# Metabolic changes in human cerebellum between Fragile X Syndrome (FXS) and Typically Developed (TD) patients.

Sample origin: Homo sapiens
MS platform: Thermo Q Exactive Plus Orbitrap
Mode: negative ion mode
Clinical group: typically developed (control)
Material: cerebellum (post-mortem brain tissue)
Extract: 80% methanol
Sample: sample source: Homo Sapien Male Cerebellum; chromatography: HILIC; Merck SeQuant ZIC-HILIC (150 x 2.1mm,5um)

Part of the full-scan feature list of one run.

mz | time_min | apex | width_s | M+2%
216.088 | 4.91 | 6.8e4 | 17 | -
97.039 | 4.91 | 5.9e4 | 10 | -
281.018 | 4.91 | 5.9e4 | 14 | -
225.089 | 4.91 | 5.2e4 | 4 | -
228.089 | 4.91 | 3.5e4 | 6 | -
152.923 | 4.91 | 3.3e4 | 74 | -
97.028 | 4.91 | 3.3e4 | 10 | -
213.149 | 4.91 | 2.9e4 | 35 | -
447.174 | 4.94 | 1.7e5 | 14 | -
235.076 | 4.94 | 7.4e4 | 25 | -
115.003 | 4.94 | 4.6e4 | 168 | -
309.109 | 4.94 | 3.4e4 | 14 | -
200.173 | 4.94 | 3.2e4 | 9 | -
116.923 | 4.94 | 3.2e4 | 12 | -
261.109 | 4.94 | 3.1e4 | 14 | -
129.102 | 4.94 | 3.0e4 | 30 | -
308.074 | 4.94 | 5.7e4 | 13 | -
103.039 | 4.96 | 2.6e5 | 16 | -
91.021 | 4.96 | 2.2e5 | 45 | -
95.984 | 4.96 | 4.4e4 | 55 | -
367.199 | 4.96 | 3.9e4 | 28 | -
116.071 | 4.96 | 3.4e4 | 23 | -
172.142 | 4.96 | 3.2e4 | 96 | -
245.078 | 4.96 | 1.8e5 | 13 | -
116.931 | 4.98 | 3.4e4 | 13 | -
134.922 | 4.98 | 3.1e4 | 14 | -
273.019 | 5.03 | 1.8e5 | 26 | -
379.101 | 5.04 | 1.5e5 | 8 | -
331.114 | 5.04 | 4.5e4 | 13 | -
130.086 | 5.06 | 8.1e4 | 6 | -
234.839 | 5.06 | 4.0e4 | 52 | -
144.110 | 5.06 | 3.6e4 | 39 | -
134.979 | 5.06 | 3.5e4 | 11 | -
279.099 | 5.06 | 3.5e4 | 13 | -
353.056 | 5.08 | 1.2e5 | 17 | -
135.025 | 5.08 | 1.1e5 | 9 | -
365.052 | 5.08 | 5.9e4 | 12 | -
201.906 | 5.08 | 5.9e4 | 13 | -
175.062 | 5.08 | 5.2e4 | 7 | -
331.162 | 5.08 | 3.1e4 | 29 | -
268.131 | 5.08 | 3.1e4 | 27 | -
210.956 | 5.08 | 3.0e4 | 12 | -
276.103 | 5.08 | 4.4e4 | 26 | -
146.024 | 5.10 | 2.6e5 | 32 | -
220.009 | 5.10 | 2.1e5 | 16 | -
236.955 | 5.10 | 1.0e5 | 12 | -
160.892 | 5.10 | 1.0e5 | 222 | -
124.051 | 5.10 | 6.2e4 | 9 | -
208.961 | 5.10 | 5.6e4 | 14 | -
97.039 | 5.10 | 4.7e4 | 7 | -
397.058 | 5.10 | 4.4e4 | 13 | -
198.078 | 5.10 | 4.4e4 | 6 | -
198.026 | 5.10 | 3.9e4 | 14 | -
187.061 | 5.10 | 3.7e4 | 7 | -
301.152 | 5.10 | 3.3e4 | 30 | -
266.100 | 5.10 | 2.9e4 | 3 | -
123.019 | 5.10 | 2.8e4 | 6 | -
136.027 | 5.13 | 2.3e5 | 14 | -
232.962 | 5.13 | 1.9e5 | 13 | 8
254.134 | 5.13 | 7.0e4 | 19 | -
281.115 | 5.13 | 6.1e4 | 33 | -
208.951 | 5.13 | 5.4e4 | 16 | -
116.034 | 5.13 | 4.6e4 | 17 | -
271.070 | 5.13 | 4.5e4 | 10 | -
259.987 | 5.13 | 3.6e4 | 13 | -
504.140 | 5.13 | 3.2e4 | 14 | -
367.047 | 5.13 | 3.2e4 | 9 | -
169.086 | 5.13 | 3.0e4 | 7 | -
94.029 | 5.13 | 2.8e4 | 16 | -
290.115 | 5.13 | 2.8e4 | 24 | -
354.058 | 5.13 | 2.8e4 | 16 | -
395.062 | 5.13 | 1.1e5 | 12 | -
451.073 | 5.13 | 4.8e4 | 10 | -
467.047 | 5.13 | 3.8e4 | 10 | -
121.028 | 5.15 | 2.4e5 | 39 | -
346.119 | 5.15 | 1.6e5 | 14 | 4
309.026 | 5.15 | 1.6e5 | 13 | 11
89.030 | 5.15 | 1.5e5 | 10 | -
199.072 | 5.15 | 1.0e5 | 16 | -
436.089 | 5.15 | 5.6e4 | 13 | 41
326.980 | 5.15 | 4.5e4 | 10 | -
463.029 | 5.15 | 3.9e4 | 9 | -
290.923 | 5.15 | 3.9e4 | 16 | -
326.990 | 5.15 | 3.9e4 | 9 | -
298.998 | 5.15 | 2.9e4 | 13 | -
329.108 | 5.15 | 2.8e4 | 24 | -
84.008 | 5.18 | 1.9e5 | 62 | -
172.986 | 5.18 | 1.1e5 | 16 | -
134.022 | 5.18 | 1.1e5 | 14 | -
274.949 | 5.18 | 9.8e4 | 19 | -
123.044 | 5.18 | 8.6e4 | 13 | -
315.034 | 5.18 | 7.6e4 | 16 | -
309.132 | 5.18 | 5.6e4 | 10 | -
220.101 | 5.18 | 5.0e4 | 23 | -
189.057 | 5.18 | 4.8e4 | 6 | -
136.996 | 5.18 | 3.1e4 | 16 | -
71.013 | 5.20 | 2.0e5 | 19 | -
75.007 | 5.20 | 1.7e5 | 49 | -
402.151 | 5.20 | 3.4e4 | 16 | -
388.082 | 5.20 | 3.3e4 | 22 | -
